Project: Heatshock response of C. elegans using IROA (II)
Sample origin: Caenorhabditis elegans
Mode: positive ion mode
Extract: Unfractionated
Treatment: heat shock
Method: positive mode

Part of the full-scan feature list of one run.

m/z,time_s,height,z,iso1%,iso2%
144.9822,1,5.4e6,-,-,-
186.9810,1,4.7e6,-,-,-
163.9649,1,4.4e6,-,-,-
140.9958,1,2.7e6,-,-,-
146.9804,1,2.3e6,-,-,-
121.9662,1,2.0e6,-,-,-
116.9720,1,1.4e6,-,-,-
98.5121,1,1.1e6,-,-,-
142.9912,1,9.4e5,-,-,-
104.9634,1,9.3e5,-,-,-
271.9164,1,8.3e5,-,-,-
289.8886,1,8.1e5,-,-,-
123.9644,1,7.2e5,-,-,-
145.9900,1,6.2e5,-,-,-
249.9389,1,5.8e5,-,-,-
164.9481,2,8.0e6,-,-,-
157.9740,2,7.6e6,-,-,-
131.9744,2,6.7e6,-,-,-
200.9724,2,6.2e6,-,-,-
150.9689,2,5.7e6,-,-,-
132.9584,2,5.5e6,-,-,-
140.9618,2,5.0e6,1,6,95
146.9375,2,4.4e6,-,-,-
90.9477,2,4.3e6,-,-,-
116.9474,2,3.5e6,-,-,-
158.9723,2,3.0e6,-,-,-
173.9849,2,2.9e6,-,-,-
100.9318,2,2.6e6,-,-,-
172.9774,2,2.6e6,-,-,-
223.9884,2,2.6e6,-,-,-
111.9684,2,2.5e6,-,-,-
117.9458,2,2.4e6,1,11,45
134.9579,2,2.3e6,-,-,-
187.9641,2,2.3e6,-,-,-
180.9898,2,2.2e6,-,-,-
285.8935,2,1.9e6,-,-,-
246.8622,2,1.8e6,-,-,-
126.9720,2,1.7e6,-,-,-
176.9845,2,1.7e6,-,-,-
154.9670,2,1.6e6,-,-,-
72.9372,2,1.6e6,-,-,-
135.9565,2,1.5e6,-,-,-
155.9746,2,1.4e6,-,-,-
108.9584,2,1.4e6,-,-,-
125.9642,2,1.3e6,-,-,-
114.9642,2,1.0e6,-,-,-
74.9529,2,1.0e6,-,-,-
154.9902,2,9.8e5,-,-,-
117.9798,2,9.7e5,-,-,-
140.9514,2,8.8e5,-,-,-
243.0193,2,8.5e5,-,-,-
117.9586,2,7.8e5,-,-,-
286.8916,2,7.4e5,-,-,-
158.9944,2,7.2e5,-,-,-
188.9786,2,6.6e5,-,-,-
127.9795,2,6.1e5,-,-,-
129.9792,2,6.1e5,-,-,-
178.9913,2,5.8e5,-,-,-
96.9605,2,5.8e5,-,-,-
181.9881,2,5.5e5,-,-,-
156.0108,2,5.4e5,-,-,-
168.9195,3,5.9e5,-,-,-
201.0083,6,1.9e6,-,-,-
391.2843,6,1.2e6,-,-,-
88.0232,6,1.1e6,-,-,-
220.0393,6,1.0e6,-,-,-
135.1016,10,3.0e6,-,-,-
88.0757,13,7.5e6,-,-,-
176.9806,16,7.4e5,-,-,-
150.0143,16,7.4e5,-,-,-
283.1491,29,6.9e5,-,-,-
143.9968,32,3.7e6,-,-,-
120.9809,32,2.4e6,-,-,-
148.9758,32,1.7e6,-,-,-
185.9847,39,6.8e5,-,-,-
208.0870,40,1.3e6,-,-,-
126.9982,40,1.0e6,-,-,-
215.1105,40,8.9e5,-,-,-
210.0852,40,5.4e5,-,-,-
76.0941,41,2.0e6,-,-,-
72.0807,41,1.6e6,-,-,-
105.0033,42,2.6e6,-,-,-
147.1623,42,1.4e6,-,-,-
189.0321,43,2.5e6,-,-,-
193.0456,43,2.1e6,-,-,-
255.1735,43,2.0e6,-,-,-
257.1802,43,1.5e6,-,-,-
252.1635,43,1.1e6,-,-,-
170.0663,43,7.4e5,-,-,-
158.1652,43,6.6e5,-,-,-
151.0353,43,6.1e5,-,-,-
75.0909,44,8.1e6,-,-,-
92.1174,44,7.6e6,-,-,-
73.0842,44,5.9e6,-,-,-
90.1107,44,5.7e6,-,-,-
128.0193,44,4.7e6,1,12,15
74.0875,44,3.1e6,-,-,-
91.1142,44,2.5e6,-,-,-
246.0899,44,1.9e6,1,26,28
110.0088,44,1.6e6,-,-,-
147.0503,44,1.6e6,-,-,-
86.9927,44,1.2e6,-,-,-
253.1133,44,1.1e6,-,-,-
103.1230,44,1.0e6,-,-,-
86.0964,44,9.8e5,-,-,-
108.1398,44,9.2e5,-,-,-
146.1494,44,7.8e5,-,-,-
161.1284,44,7.6e5,-,-,-
107.0009,44,5.3e5,-,-,-
116.0707,45,7.6e6,-,-,-
212.2167,45,5.5e6,-,-,-
118.1322,45,5.4e6,-,-,-
154.1855,45,5.3e6,-,-,-
113.1155,45,4.8e6,-,-,-
134.1555,45,4.1e6,-,-,-
137.1107,45,3.7e6,-,-,-
211.2134,45,3.5e6,-,-,-
120.0841,45,2.3e6,-,-,-
133.1521,45,2.3e6,-,-,-
117.1289,45,1.9e6,-,-,-
78.1018,45,1.1e6,-,-,-
114.1188,45,9.4e5,-,-,-
88.0942,45,9.0e5,-,-,-
168.2073,45,8.0e5,-,-,-
131.0897,47,8.1e6,1,13,-
203.1867,47,7.6e6,-,-,-
135.1032,47,4.9e6,-,-,-
204.1898,47,3.1e6,-,-,-
134.1004,47,2.4e6,-,-,-
132.1487,47,2.2e6,-,-,-
122.0577,47,1.9e6,-,-,-
120.1035,47,1.8e6,-,-,-
210.2100,47,1.8e6,-,-,-
160.1808,47,1.1e6,-,-,-
327.0515,48,3.0e6,-,-,-
157.0835,48,2.6e6,-,-,-
155.0790,48,2.5e6,-,-,-
160.0959,48,2.4e6,-,-,-
182.0780,48,2.0e6,-,-,-
349.0457,48,1.7e6,-,-,-
265.0843,48,1.7e6,-,-,-
193.0352,48,9.8e5,-,-,-
217.2024,48,8.0e5,-,-,-
411.0131,48,7.8e5,-,-,-
156.0824,48,6.6e5,-,-,-
207.0508,49,8.9e6,-,-,-
173.1640,49,8.8e6,-,-,-
197.0969,49,8.4e6,-,-,-
213.0708,49,5.6e6,-,-,-
170.0982,49,5.4e6,1,15,-
172.1606,49,5.1e6,-,-,-
111.0894,49,5.0e6,-,-,-
174.1117,49,4.5e6,-,-,-
378.9004,49,4.4e6,-,-,-
310.9129,49,4.3e6,-,-,-
192.0801,49,4.0e6,-,-,-
343.0256,49,2.9e6,1,34,-
362.9264,49,2.9e6,-,-,-
196.0936,49,2.9e6,-,-,-
446.8879,49,2.8e6,-,-,-
294.9390,49,2.5e6,-,-,-
208.0541,49,2.4e6,-,-,-
212.0675,49,2.0e6,-,-,-
333.0717,49,2.0e6,-,-,-
430.9140,49,1.9e6,-,-,-
275.0382,49,1.9e6,1,23,-
114.0995,49,1.5e6,-,-,-
514.8754,49,1.4e6,-,-,-
198.0519,49,1.3e6,-,-,-
314.2381,49,1.3e6,-,-,-
315.2416,49,1.3e6,-,-,-
308.2181,49,1.2e6,-,-,-
112.0927,49,1.1e6,-,-,-
281.0584,49,9.5e5,-,-,-
358.9994,49,9.2e5,-,-,-
530.8497,49,9.1e5,-,-,-
582.8631,49,8.7e5,-,-,-
176.0699,49,8.4e5,-,-,-
598.8372,49,8.4e5,-,-,-
498.9015,49,8.2e5,-,-,-
171.0532,49,7.6e5,-,-,-
365.0198,49,7.3e5,-,-,-
223.0946,49,7.1e5,-,-,-
320.2582,49,6.4e5,-,-,-
176.1677,49,6.0e5,-,-,-
209.0490,49,5.4e5,-,-,-
115.1028,50,5.6e6,-,-,-
185.1245,50,5.1e6,1,17,-
189.1379,50,1.7e6,-,-,-
223.0247,50,1.6e6,-,-,-
190.0856,50,9.3e5,-,-,-
186.1193,50,9.2e5,-,-,-
190.1413,51,5.3e6,-,-,-
185.0688,51,3.9e6,-,-,-
191.0888,51,2.6e6,-,-,-
186.0722,51,1.2e6,-,-,-
113.0404,52,7.5e6,-,-,-
157.1530,52,7.2e6,-,-,-
197.2061,52,6.2e6,-,-,-
114.0438,52,5.7e6,-,-,-
178.0588,52,5.6e6,-,-,-
196.2027,52,4.3e6,-,-,-
225.0394,52,3.0e6,-,-,-
150.0527,52,2.8e6,-,-,-
161.1286,52,2.8e6,-,-,-
177.1195,52,1.3e6,-,-,-
187.0835,53,8.7e6,-,-,-
157.0803,53,8.6e6,-,-,-
161.0936,53,7.4e6,-,-,-
238.0451,53,5.3e6,-,-,-
195.1994,53,5.2e6,-,-,-
243.0620,53,4.1e6,-,-,-
190.1826,53,3.9e6,-,-,-
104.1044,53,3.1e6,-,-,-
194.1960,53,2.3e6,-,-,-
326.2379,53,1.7e6,-,-,-
106.0500,53,1.5e6,-,-,-
216.0632,54,8.5e6,-,-,-
229.2129,54,8.1e6,-,-,-
174.0559,54,6.5e6,-,-,-
171.0458,54,6.0e6,-,-,-
186.0164,54,4.3e6,-,-,-
87.0545,54,3.9e6,-,-,-
74.0601,54,3.8e6,-,-,-
173.0526,54,3.1e6,-,-,-
137.0825,54,1.9e6,-,-,-
86.0512,54,1.6e6,-,-,-
138.0582,54,1.4e6,-,-,-
105.0651,55,8.9e6,-,-,-
88.0579,55,7.9e6,-,-,-
132.0567,55,7.2e6,-,-,-
119.0837,55,7.1e6,-,-,-
103.0584,55,7.0e6,-,-,-
203.0526,55,6.3e6,-,-,-
160.0555,55,5.7e6,-,-,-
177.0619,55,5.3e6,1,19,-
125.1073,55,3.8e6,-,-,-
297.2148,55,3.6e6,-,-,-
104.0618,55,3.3e6,-,-,-
208.0695,55,3.3e6,-,-,-
85.0478,55,3.1e6,-,-,-
209.0729,55,2.9e6,-,-,-
143.0783,55,2.8e6,-,-,-
155.0816,55,2.6e6,-,-,-
215.0177,55,2.2e6,-,-,-
219.0312,55,1.5e6,-,-,-
207.0661,55,1.3e6,-,-,-
87.0442,56,6.9e6,-,-,-
86.0601,56,6.0e6,-,-,-
190.1379,56,5.9e6,-,-,-
195.1548,56,5.6e6,-,-,-
181.0753,56,5.0e6,-,-,-
159.0766,56,4.3e6,-,-,-
199.0439,56,3.4e6,-,-,-
203.0573,56,2.9e6,-,-,-
90.0736,56,2.4e6,-,-,-
166.0533,56,1.7e6,-,-,-
313.2363,56,1.4e6,-,-,-
219.0267,56,1.2e6,-,-,-
224.0781,56,1.1e6,-,-,-
122.0724,57,8.6e6,-,-,-
173.0428,57,8.6e6,-,-,-
256.1213,57,8.2e6,-,-,-
399.1448,57,8.0e6,-,-,-
254.1146,57,7.0e6,-,-,-
259.1314,57,6.6e6,-,-,-
154.0951,57,6.2e6,-,-,-
260.1348,57,5.7e6,-,-,-
261.1381,57,5.7e6,-,-,-
274.0898,57,4.5e6,-,-,-
89.1074,57,4.5e6,-,-,-
280.1099,57,4.2e6,-,-,-
198.0892,57,3.7e6,-,-,-
99.0635,57,3.7e6,-,-,-
223.0748,57,3.2e6,-,-,-
134.0448,57,3.1e6,-,-,-
277.1000,57,2.6e6,-,-,-
102.0736,57,2.0e6,-,-,-
234.0973,57,1.4e6,-,-,-
240.1174,57,9.8e5,-,-,-
203.1139,57,6.1e5,-,-,-
119.0556,58,4.0e6,-,-,-
112.9999,58,3.6e6,-,-,-
119.0719,58,3.3e6,-,-,-
146.0812,58,2.5e6,-,-,-
118.0686,58,1.3e6,-,-,-
76.0668,58,1.3e6,-,-,-
151.0980,58,1.2e6,-,-,-
392.1167,59,6.6e6,-,-,-
373.1325,59,6.0e6,-,-,-
382.0830,59,5.9e6,-,-,-
391.1134,59,5.6e6,-,-,-
393.1202,59,3.7e6,-,-,-
195.1994,59,3.5e6,-,-,-
265.1120,59,3.1e6,-,-,-
85.0285,59,2.1e6,-,-,-
112.0507,59,2.1e6,-,-,-
326.1166,59,1.9e6,-,-,-
139.0980,59,1.6e6,-,-,-
152.1014,59,1.5e6,-,-,-
168.0770,59,1.0e6,-,-,-
169.0804,59,9.2e5,-,-,-
88.0392,59,9.2e5,-,-,-
191.1859,59,8.4e5,-,-,-
181.0916,61,7.4e6,-,-,-
202.1916,61,3.8e6,-,-,-
212.2251,61,3.3e6,-,-,-
176.0748,61,3.2e6,-,-,-
458.1875,61,3.2e6,-,-,-
164.1022,61,2.6e6,-,-,-
203.1949,61,2.5e6,-,-,-
219.1701,61,2.2e6,-,-,-
211.2216,61,2.1e6,-,-,-
212.1134,61,1.8e6,-,-,-
211.1101,61,1.5e6,-,-,-
228.2006,61,1.4e6,-,-,-
229.1209,61,1.3e6,-,-,-
210.1068,61,1.2e6,-,-,-
276.1560,61,1.2e6,-,-,-
134.0810,61,9.8e5,-,-,-
209.1034,61,9.0e5,-,-,-
105.0926,62,8.8e6,-,-,-
490.1185,62,7.3e6,1,37,-
71.0686,62,7.0e6,-,-,-
73.0753,62,5.7e6,-,-,-
502.1588,62,4.7e6,-,-,-
503.1623,62,4.3e6,-,-,-
143.0695,62,3.9e6,-,-,-
123.0917,62,3.2e6,-,-,-
501.1554,62,3.2e6,-,-,-
72.0720,62,3.0e6,-,-,-
139.0561,62,2.6e6,-,-,-
122.0846,62,2.4e6,-,-,-
204.0870,62,1.9e6,-,-,-
142.0662,62,1.6e6,-,-,-
175.0989,63,6.7e6,-,-,-
178.1089,63,6.7e6,-,-,-
103.0769,63,6.2e6,-,-,-
148.0791,63,4.4e6,-,-,-
281.1358,63,2.7e6,-,-,-
189.0745,63,1.4e6,-,-,-
142.0863,63,1.4e6,-,-,-
166.1088,64,5.1e6,-,-,-
88.0216,64,3.9e6,-,-,-
276.1190,64,3.4e6,-,-,-
114.0552,64,3.3e6,-,-,-
90.0283,64,3.2e6,-,-,-
133.0874,64,3.1e6,-,-,-
165.1056,64,2.7e6,-,-,-
90.0914,64,2.1e6,-,-,-
277.1224,64,1.9e6,-,-,-
155.0927,64,1.5e6,-,-,-
220.1737,64,1.0e6,-,-,-
75.0635,64,9.1e5,-,-,-
132.0842,64,9.0e5,-,-,-
147.0845,64,8.2e5,-,-,-
107.0524,64,6.7e5,-,-,-
246.0907,64,5.6e5,-,-,-
219.0974,65,6.2e6,-,-,-
144.1019,65,5.9e6,-,-,-
205.1180,65,5.6e6,-,-,-
148.0967,65,5.4e6,-,-,-
77.0701,65,3.6e6,-,-,-
144.0848,65,3.2e6,-,-,-
510.2129,65,3.1e6,-,-,-
151.1255,65,2.6e6,-,-,-
504.1927,65,2.6e6,1,47,-
221.1043,65,2.4e6,-,-,-
282.1184,65,2.2e6,-,-,-
229.2037,65,1.8e6,-,-,-
190.0710,65,1.6e6,-,-,-
325.1127,66,8.3e6,-,-,-
85.0284,66,7.4e6,-,-,-
180.0766,66,6.8e6,-,-,-
197.1503,66,6.7e6,-,-,-
206.1037,66,5.4e6,-,-,-
230.0954,66,4.8e6,-,-,-
190.1267,66,4.7e6,-,-,-
163.0600,66,4.4e6,-,-,-
196.1470,66,4.1e6,-,-,-
195.1436,66,3.9e6,-,-,-
180.0867,66,3.8e6,-,-,-
289.0916,66,3.4e6,-,-,-
118.1226,66,3.0e6,-,-,-
299.1826,66,2.9e6,-,-,-
343.1232,66,2.7e6,-,-,-
181.1278,66,2.7e6,-,-,-
294.1657,66,2.6e6,-,-,-
300.1859,66,2.3e6,-,-,-
231.0989,66,1.9e6,-,-,-
295.1692,66,1.9e6,-,-,-
707.2220,66,1.8e6,-,-,-
239.1257,66,1.8e6,-,-,-
435.1811,66,1.5e6,-,-,-
194.1402,66,1.5e6,-,-,-
305.2027,66,1.4e6,-,-,-
342.1393,66,1.1e6,-,-,-
219.5380,66,1.1e6,-,-,-
533.1556,66,1.0e6,-,-,-
739.1595,66,1.0e6,-,-,-
